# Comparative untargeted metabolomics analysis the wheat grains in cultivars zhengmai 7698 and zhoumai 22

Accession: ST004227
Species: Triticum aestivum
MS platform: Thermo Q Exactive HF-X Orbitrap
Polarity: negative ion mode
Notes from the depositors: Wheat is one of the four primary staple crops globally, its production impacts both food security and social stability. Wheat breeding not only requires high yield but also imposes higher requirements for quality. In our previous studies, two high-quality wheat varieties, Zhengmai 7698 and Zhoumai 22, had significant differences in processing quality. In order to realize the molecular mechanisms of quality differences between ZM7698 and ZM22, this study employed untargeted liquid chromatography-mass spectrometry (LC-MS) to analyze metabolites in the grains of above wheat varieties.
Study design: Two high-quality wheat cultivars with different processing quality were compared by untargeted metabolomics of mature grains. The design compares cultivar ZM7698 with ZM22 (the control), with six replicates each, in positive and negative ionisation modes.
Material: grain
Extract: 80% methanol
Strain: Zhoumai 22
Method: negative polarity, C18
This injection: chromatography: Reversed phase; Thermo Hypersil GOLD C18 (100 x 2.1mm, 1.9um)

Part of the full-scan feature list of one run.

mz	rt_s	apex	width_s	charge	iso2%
613.3210	363	2.9e6	5	-	-
401.0413	363	2.7e6	30	-	-
372.2475	363	1.8e6	5	-	-
439.2316	363	1.7e6	7	-	-
455.0355	363	1.5e6	19	-	-
215.1285	363	1.4e6	3	-	-
383.0505	363	1.3e6	9	-	-
240.9901	364	5.1e6	49	-	-
303.0070	364	4.9e6	44	-	-
267.0061	364	4.7e6	40	-	-
419.0327	364	4.5e6	32	-	-
325.1083	364	2.5e6	3	-	-
461.0434	364	2.2e6	33	-	-
284.9808	364	2.2e6	17	-	-
185.1177	364	2.0e6	5	-	-
735.3804	364	2.0e6	7	-	-
301.1081	364	2.0e6	3	-	-
447.2602	364	1.6e6	9	-	-
298.9946	364	4.8e6	64	-	-
238.9940	364	4.6e6	39	-	-
514.2848	364	3.4e6	5	-	-
443.0147	364	3.2e6	63	-	-
306.9823	364	2.4e6	45	-	-
433.0471	364	2.2e6	32	-	-
269.0216	364	2.1e6	40	-	-
273.1708	364	1.5e6	5	-	-
689.3761	365	8.1e6	8	1	25
486.2712	365	5.5e6	4	-	-
269.0459	365	4.2e6	4	-	-
159.1018	365	3.0e6	4	-	-
536.3161	365	2.1e6	4	-	-
603.3020	365	1.7e6	6	-	-
286.9768	365	1.6e6	4	-	-
339.1813	366	7.9e6	5	-	-
549.3285	366	6.6e6	5	1	-
329.0036	366	5.4e6	42	-	-
299.0563	366	2.9e6	5	-	-
250.1424	366	2.4e6	3	-	-
733.3660	366	7.2e6	7	1	-
339.0868	366	3.4e6	6	-	-
